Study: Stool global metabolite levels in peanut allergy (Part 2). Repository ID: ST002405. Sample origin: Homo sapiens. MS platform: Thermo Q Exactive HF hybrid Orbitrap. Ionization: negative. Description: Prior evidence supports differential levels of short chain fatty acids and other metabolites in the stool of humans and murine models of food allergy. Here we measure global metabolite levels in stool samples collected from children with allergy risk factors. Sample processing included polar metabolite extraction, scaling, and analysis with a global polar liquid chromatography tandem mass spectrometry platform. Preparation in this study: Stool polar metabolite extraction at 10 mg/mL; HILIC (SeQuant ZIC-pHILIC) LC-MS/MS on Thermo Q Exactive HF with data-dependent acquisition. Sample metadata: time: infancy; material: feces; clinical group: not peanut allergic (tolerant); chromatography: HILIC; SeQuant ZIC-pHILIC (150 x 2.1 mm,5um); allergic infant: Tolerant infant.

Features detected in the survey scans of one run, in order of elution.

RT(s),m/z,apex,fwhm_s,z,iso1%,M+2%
613,275.0883,1.5e5,17,1,11,-
613,78.9177,7.6e4,16,-,-,-
613,345.1036,7.2e4,12,-,-,-
613,232.0936,6.1e4,34,-,-,-
613,353.0894,5.2e4,12,-,-,-
613,283.0932,5.2e4,18,-,-,-
613,298.0693,4.4e4,13,-,-,-
613,131.0342,4.3e4,18,-,-,-
613,250.0301,4.1e4,10,-,-,-
614,215.0324,6.3e4,19,-,-,-
614,246.0982,6.0e4,34,-,-,-
614,138.5396,5.8e4,8,-,-,-
614,233.1544,4.4e4,45,-,-,-
614,129.0549,3.9e4,11,-,-,-
616,165.0019,7.7e4,11,-,-,-
616,235.0456,6.7e4,13,-,-,-
616,356.1357,6.3e4,21,-,-,-
616,132.8670,5.6e4,14,-,-,-
616,359.0748,5.3e4,14,-,-,-
616,154.9979,4.7e4,23,-,-,-
617,229.0019,1.9e5,16,-,-,-
617,226.0352,1.6e5,11,-,-,-
617,199.8046,1.5e5,7,-,-,-
617,207.0505,1.2e5,41,-,-,-
617,244.1663,9.8e4,13,-,-,-
617,177.0628,9.4e4,25,-,-,-
617,287.0537,6.3e4,16,-,-,-
617,134.8642,5.0e4,16,-,-,-
617,161.0561,4.6e4,19,-,-,-
617,317.0986,4.4e4,19,-,-,-
617,173.9958,3.9e4,14,-,-,-
617,214.0715,3.8e4,28,-,-,-
617,239.0435,3.8e4,8,-,-,-
618,295.1045,1.4e5,14,1,13,-
618,201.0762,8.3e4,16,-,-,-
618,148.0608,7.0e4,13,-,-,-
618,196.0609,6.9e4,14,-,-,-
618,259.0933,6.4e4,14,-,-,-
618,234.0615,6.3e4,28,-,-,-
618,279.0721,6.0e4,32,-,-,-
618,316.1148,5.8e4,50,-,-,-
618,96.9762,4.1e4,14,-,-,-
618,264.0547,3.9e4,14,-,-,-
620,92.0207,4.8e4,24,-,-,-
620,123.0443,3.9e4,6,-,-,-
621,321.0824,1.6e5,17,1,15,-
621,376.0997,9.9e4,17,1,17,-
621,315.0946,8.2e4,16,-,-,-
621,101.0234,6.4e4,12,-,-,-
621,149.0448,4.8e4,13,-,-,-
621,313.1406,4.4e4,17,-,-,-
621,145.0612,4.1e4,11,-,-,-
621,215.9930,3.8e4,13,-,-,-
621,129.0914,3.7e4,30,-,-,-
623,261.0726,1.4e5,28,-,-,-
623,623.2431,1.2e5,17,1,29,-
623,376.1122,8.9e4,25,-,-,-
623,311.1176,8.2e4,16,-,-,-
623,114.0552,7.7e4,19,-,-,-
623,257.0778,6.6e4,19,-,-,-
623,192.0508,6.1e4,20,-,-,-
623,128.0345,6.0e4,29,-,-,-
623,151.0393,4.4e4,17,-,-,-
623,127.0755,4.0e4,17,-,-,-
623,513.1094,3.9e4,25,-,-,-
624,258.0731,7.4e4,16,-,-,-
624,137.0237,4.9e4,17,-,-,-
626,243.0176,1.2e5,17,-,-,-
626,123.9013,9.2e4,28,-,-,-
626,117.0185,5.3e4,22,-,-,-
626,187.1083,4.2e4,17,-,-,-
627,146.0452,2.0e5,11,-,-,-
627,189.0763,1.8e5,15,1,7,-
627,175.0719,5.2e4,19,-,-,-
627,241.1304,5.2e4,17,-,-,-
627,165.0190,4.0e4,9,-,-,-
627,130.0502,3.8e4,9,-,-,-
629,191.0668,7.9e4,18,-,-,-
629,318.1305,7.6e4,29,-,-,-
629,199.0719,5.1e4,18,-,-,-
629,248.1137,4.9e4,19,-,-,-
629,131.0341,4.7e4,18,-,-,-
629,273.0728,4.4e4,17,-,-,-
629,129.0549,4.1e4,8,-,-,-
629,332.1461,3.7e4,27,-,-,-
630,277.0499,1.1e5,16,-,-,-
630,181.0713,8.0e4,17,-,-,-
630,244.0824,7.5e4,18,-,-,-
630,128.0345,6.8e4,9,-,-,-
630,303.0832,6.5e4,25,-,-,-
630,319.1145,5.3e4,19,-,-,-
630,143.0342,5.1e4,14,-,-,-
630,91.0389,4.9e4,27,-,-,-
630,94.9966,4.2e4,18,-,-,-
630,209.0451,4.1e4,12,-,-,-
630,196.0247,4.1e4,14,-,-,-
630,137.9898,3.9e4,21,-,-,-
630,307.1047,3.8e4,16,-,-,-
630,190.0175,3.8e4,13,-,-,-
631,237.0436,9.7e4,16,-,-,-
631,114.0552,6.2e4,9,-,-,-
631,412.2201,4.6e4,19,-,-,-
631,340.1512,4.5e4,21,-,-,-
632,193.0349,1.0e5,14,-,-,-
632,98.9658,7.4e4,15,-,-,-
632,215.0670,6.5e4,17,-,-,-
634,115.0028,1.9e5,17,-,-,-
634,287.0773,1.4e5,14,1,10,-
634,259.0128,5.0e4,16,-,-,-
634,234.0439,4.8e4,15,-,-,-
634,103.9979,4.2e4,28,-,-,-
635,159.0657,2.3e5,19,-,-,-
635,276.0723,1.4e5,15,1,10,-
635,95.9790,7.5e4,21,-,-,-
635,364.0490,5.8e4,16,-,-,-
635,364.1249,4.6e4,24,-,-,-
635,309.0827,4.6e4,75,-,-,-
637,87.0077,1.9e5,18,-,-,-
637,281.0878,7.5e4,31,-,-,-
637,154.0268,7.0e4,11,-,-,-
637,246.0616,6.7e4,19,-,-,-
637,258.1458,4.9e4,13,-,-,-
637,94.9628,4.7e4,13,-,-,-
637,98.0236,4.7e4,23,-,-,-
638,187.0607,8.0e4,18,-,-,-
638,175.0243,5.9e4,15,-,-,-
638,344.1825,4.6e4,18,-,-,-
638,355.1985,3.8e4,16,-,-,-
640,174.0766,1.6e5,19,-,-,-
640,203.1033,1.1e5,14,-,-,-
640,127.0757,4.1e4,18,-,-,-
640,266.0879,4.0e4,10,-,-,-
641,159.0292,3.9e4,8,-,-,-
642,252.0622,2.1e5,15,1,14,-
642,253.0384,9.6e4,15,-,-,-
642,296.0885,9.4e4,17,-,-,-
642,325.1150,9.1e4,19,-,-,-
642,188.0558,7.4e4,16,-,-,-
642,242.0514,6.6e4,11,-,-,-
642,128.0347,6.4e4,14,-,-,-
642,96.9765,3.9e4,21,-,-,-
642,359.1571,3.7e4,17,-,-,-
644,237.0612,2.1e5,32,-,-,-
644,194.0818,1.8e5,13,1,14,-
644,272.0886,1.4e5,15,-,-,-
644,131.0454,1.1e5,13,-,-,-
644,201.0401,1.0e5,17,-,-,-
644,270.1095,7.2e4,13,-,-,-
644,260.0540,4.8e4,10,-,-,-
644,222.0615,4.5e4,15,-,-,-
644,160.0609,4.4e4,25,-,-,-
644,403.1358,4.2e4,8,-,-,-
644,241.0824,4.1e4,14,-,-,-
645,257.1142,9.2e4,15,-,-,-
645,91.0387,6.6e4,26,-,-,-
645,125.5267,5.8e4,15,-,-,-
645,299.0882,4.8e4,21,-,-,-
645,218.0776,4.3e4,17,-,-,-
645,166.9568,4.2e4,19,-,-,-
647,92.0205,5.4e4,17,-,-,-
647,231.0983,4.7e4,18,-,-,-
648,119.0340,2.0e5,13,-,-,-
648,250.0927,1.1e5,25,-,-,-
648,233.0664,9.6e4,7,-,-,-
648,123.9012,6.8e4,20,-,-,-
648,144.0658,6.6e4,11,-,-,-
648,331.1146,6.5e4,25,-,-,-
648,205.0715,5.2e4,14,-,-,-
648,94.9961,5.1e4,47,-,-,-
648,89.0385,5.0e4,66,-,-,-
648,143.0707,4.5e4,19,-,-,-
648,178.0714,4.1e4,11,-,-,-
649,112.9647,2.3e5,12,-,-,-
649,238.0827,1.8e5,15,-,-,-
649,115.0755,1.8e5,22,-,-,-
649,207.0327,9.5e4,15,-,-,-
649,299.0343,8.1e4,10,-,-,-
649,126.0147,7.0e4,7,-,-,-
649,199.1698,6.5e4,27,-,-,-
649,101.0415,6.3e4,23,-,-,-
649,115.0392,6.2e4,56,-,-,-
649,96.9763,5.6e4,25,-,-,-
649,142.0501,5.0e4,8,-,-,-
649,272.1728,4.0e4,15,-,-,-
649,86.3628,3.8e4,20,-,-,-
651,255.0119,2.5e5,19,-,-,-
651,133.0862,2.4e5,31,-,-,-
651,220.1786,2.0e5,39,-,-,-
651,206.0664,1.8e5,19,-,-,-
651,489.0494,1.5e5,15,-,-,-
651,141.0161,1.4e5,24,-,-,-
651,174.0118,1.3e5,16,-,-,-
651,228.0625,1.2e5,15,-,-,-
651,171.1385,1.1e5,58,-,-,-
651,181.0282,1.0e5,19,-,-,-
651,235.1703,9.3e4,7,-,-,-
651,175.0606,8.3e4,18,-,-,-
651,220.0823,7.3e4,36,-,-,-
651,245.0774,7.0e4,8,-,-,-
651,329.1027,6.9e4,16,-,-,-
651,209.0662,6.4e4,18,-,-,-
651,405.1513,6.3e4,11,-,-,-
651,75.0439,6.2e4,20,-,-,-
651,513.1098,5.1e4,10,-,-,-
651,98.0237,5.0e4,13,-,-,-
651,92.0243,4.9e4,15,-,-,-
652,87.0076,1.8e5,10,-,-,-
652,68.9970,1.6e5,9,-,-,-
652,233.8769,1.6e5,15,-,-,-
652,232.1880,1.6e5,21,-,-,-
652,258.0619,1.1e5,13,-,-,-
652,74.9926,1.1e5,72,-,-,-
652,271.1411,8.5e4,23,-,-,-
652,256.0507,8.5e4,9,-,-,-
652,102.0550,8.4e4,18,-,-,-
652,135.0443,6.8e4,19,-,-,-
652,305.0880,5.1e4,9,-,-,-
652,232.2536,4.5e4,9,-,-,-
652,107.8804,4.4e4,5,-,-,-
653,95.9791,9.3e4,25,-,-,-
653,129.0912,5.4e4,16,-,-,-
653,233.8108,4.5e4,17,-,-,-
653,154.9979,4.4e4,8,-,-,-
653,247.0934,3.8e4,29,-,-,-
655,467.0677,1.4e5,12,-,-,-
655,232.0822,9.4e4,20,-,-,-
655,281.2484,8.2e4,18,-,-,-
655,103.0389,5.8e4,9,-,-,-
655,130.9978,5.7e4,11,-,-,-
655,200.0559,5.6e4,13,-,-,-
655,213.0400,4.9e4,25,-,-,-
656,123.0606,2.4e5,12,-,-,-
656,262.0930,1.3e5,27,-,-,-
656,111.0190,1.1e5,60,-,-,-
656,80.0106,8.0e4,45,-,-,-
656,84.9919,7.4e4,16,-,-,-
656,114.0548,6.6e4,16,-,-,-
656,333.0934,5.7e4,9,-,-,-
656,144.0659,5.4e4,8,-,-,-
656,101.0052,5.2e4,17,-,-,-
656,111.0077,4.7e4,15,-,-,-
657,87.0077,1.6e5,25,-,-,-
657,116.0104,1.3e5,9,-,-,-
657,224.0564,1.2e5,23,-,-,-
657,159.0656,1.1e5,21,-,-,-
657,102.0267,1.1e5,12,-,-,-
657,356.1462,1.0e5,16,-,-,-
657,302.0990,8.4e4,20,-,-,-
657,180.0589,4.9e4,10,-,-,-
657,194.0488,4.6e4,15,-,-,-
657,86.3627,3.7e4,10,-,-,-
658,254.0670,2.3e5,20,-,-,-
658,219.0326,2.1e5,14,2,19,-
658,224.0675,8.1e4,9,-,-,-
658,182.0565,7.7e4,13,-,-,-
658,357.1415,4.1e4,13,-,-,-
658,95.0050,3.8e4,12,-,-,-
660,119.0341,1.9e5,13,-,-,-
660,130.0865,1.4e5,14,-,-,-
660,115.0755,1.3e5,21,-,-,-
660,114.9914,8.2e4,8,-,-,-
660,101.0047,6.0e4,18,-,-,-
660,75.0440,5.9e4,19,-,-,-
660,127.0755,5.6e4,23,-,-,-
660,189.0216,5.6e4,8,-,-,-
660,93.0178,4.8e4,23,-,-,-
660,523.2153,3.9e4,7,-,-,-
660,435.0753,3.8e4,8,-,-,-
661,130.0501,1.8e5,13,-,-,-
661,303.1197,1.1e5,19,1,15,-
661,95.9751,9.6e4,10,-,-,-
661,165.0551,6.3e4,21,-,-,-
661,287.1074,5.4e4,10,-,-,-
661,129.0548,5.3e4,35,-,-,-
661,159.0109,5.1e4,13,-,-,-
661,187.0243,4.8e4,16,-,-,-
661,274.0933,4.3e4,16,-,-,-
661,215.0671,4.2e4,20,-,-,-
663,280.1037,9.0e4,17,-,-,-
663,114.0552,8.9e4,21,-,-,-
663,264.1086,8.5e4,17,-,-,-
663,452.1046,6.3e4,10,-,-,-
663,117.0183,5.9e4,24,-,-,-
663,236.0381,5.5e4,9,-,-,-
663,93.0002,4.7e4,25,-,-,-
663,117.0547,4.5e4,9,-,-,-
663,589.2363,3.9e4,25,-,-,-
663,72.9919,3.8e4,18,-,-,-
664,305.0991,1.9e5,16,1,21,-
664,143.1070,1.8e5,23,-,-,-
664,227.0229,1.0e5,17,-,-,-
664,99.0441,6.1e4,16,-,-,-
664,274.1773,5.0e4,12,-,-,-
664,89.0084,4.8e4,45,-,-,-
664,155.0648,4.6e4,13,-,-,-
664,234.0995,4.5e4,9,-,-,-
664,151.0395,4.3e4,38,-,-,-
664,102.0269,4.3e4,10,-,-,-
664,94.9630,4.2e4,15,-,-,-
664,261.0616,4.1e4,10,-,-,-
665,229.0828,1.5e5,20,-,-,-
665,91.0390,7.9e4,21,-,-,-
665,163.0606,7.8e4,16,-,-,-
665,152.0453,7.5e4,6,-,-,-
665,146.0533,5.7e4,14,-,-,-
665,96.9764,5.7e4,24,-,-,-
665,176.0979,5.6e4,20,-,-,-
665,191.0559,4.8e4,9,-,-,-
666,98.0237,4.7e4,21,-,-,-
666,89.0420,4.6e4,5,-,-,-
666,218.1247,4.4e4,15,-,-,-
666,221.0661,4.2e4,21,-,-,-
668,176.0135,5.6e4,20,-,-,-
668,89.0079,4.8e4,33,-,-,-
668,123.9013,4.8e4,14,-,-,-
668,123.0608,4.1e4,7,-,-,-
669,246.0616,2.4e5,17,1,10,-
669,257.0660,7.2e4,5,-,-,-
669,353.1200,6.8e4,12,-,-,-
669,74.9896,5.8e4,42,-,-,-
669,191.0195,5.3e4,7,-,-,-
669,111.0080,4.3e4,10,-,-,-
670,237.0612,1.3e5,31,-,-,-
670,248.0773,1.1e5,46,-,-,-
670,114.0552,9.3e4,19,-,-,-
670,92.0465,8.8e4,7,-,-,-
670,245.0777,8.0e4,17,-,-,-
670,209.0658,6.6e4,16,-,-,-
670,260.0388,4.7e4,20,-,-,-
670,286.0605,4.0e4,17,-,-,-
672,165.0399,2.2e5,15,-,-,-
672,101.0598,1.7e5,35,-,-,-
672,187.0607,1.0e5,13,-,-,-
672,209.0664,7.2e4,18,-,-,-
672,287.0884,6.7e4,14,-,-,-
672,88.0246,6.1e4,17,-,-,-
672,118.0502,5.5e4,10,-,-,-
672,163.0244,5.3e4,13,-,-,-
672,164.9810,5.1e4,5,-,-,-
672,149.0446,5.0e4,20,-,-,-
672,293.0993,4.9e4,14,-,-,-
672,127.0758,4.4e4,16,-,-,-
672,190.0715,4.4e4,15,-,-,-
672,161.0085,4.3e4,12,-,-,-
672,171.0294,4.3e4,18,-,-,-
672,262.0563,4.1e4,8,-,-,-
672,269.1144,3.8e4,15,-,-,-
673,103.9979,5.2e4,17,-,-,-
673,176.0988,4.6e4,11,-,-,-
675,231.0872,8.4e4,13,-,-,-
675,95.9791,7.9e4,22,-,-,-
675,285.0727,7.5e4,17,-,-,-
675,189.0763,6.3e4,14,-,-,-
676,119.0341,1.8e5,15,-,-,-
676,208.0611,1.2e5,13,-,-,-
676,96.9687,9.7e4,21,-,-,-
676,359.1194,8.8e4,16,1,13,-
676,215.1145,8.7e4,16,-,-,-
676,92.0465,8.3e4,10,-,-,-
676,115.0392,7.2e4,16,-,-,-
676,201.0876,7.1e4,13,-,-,-
676,226.0389,6.9e4,20,-,-,-
676,88.0541,6.1e4,22,-,-,-
676,258.0620,5.5e4,15,-,-,-
676,272.0889,5.5e4,19,-,-,-
676,215.0323,4.9e4,11,-,-,-
676,262.0395,4.4e4,12,-,-,-
676,303.0833,3.9e4,9,-,-,-
677,143.0343,1.6e5,24,-,-,-
677,143.1070,1.4e5,6,1,6,-
677,323.0617,1.3e5,12,-,-,-
677,266.0880,1.1e5,19,-,-,-
677,212.0560,6.8e4,22,-,-,-
677,111.0191,6.6e4,21,-,-,-
677,177.0220,6.3e4,15,-,-,-
677,149.0450,5.2e4,17,-,-,-
677,180.0586,5.1e4,16,-,-,-
677,367.1051,4.9e4,12,-,-,-
677,249.0969,4.6e4,17,-,-,-
677,88.0241,4.3e4,17,-,-,-
677,211.0821,4.1e4,10,-,-,-
677,248.0232,4.0e4,18,-,-,-
678,352.1294,1.8e5,10,-,-,-
678,130.0865,1.4e5,41,-,-,-
678,230.0667,1.3e5,24,-,-,-
678,190.0175,9.1e4,15,-,-,-
678,175.0479,5.3e4,15,-,-,-
678,208.0281,5.3e4,14,-,-,-
678,534.1689,4.6e4,16,2,41,-
678,305.1351,4.4e4,28,-,-,-
678,93.0004,4.3e4,19,-,-,-
678,103.0392,4.0e4,26,-,-,-
678,153.0162,3.7e4,12,-,-,-
680,473.1677,2.0e5,15,-,-,-
680,236.0799,1.2e5,13,2,39,-
680,311.0991,8.5e4,16,-,-,-
680,125.0060,7.1e4,5,-,-,-
680,90.0266,6.6e4,45,-,-,-
680,232.0282,4.6e4,12,-,-,-
680,220.0282,4.2e4,16,-,-,-
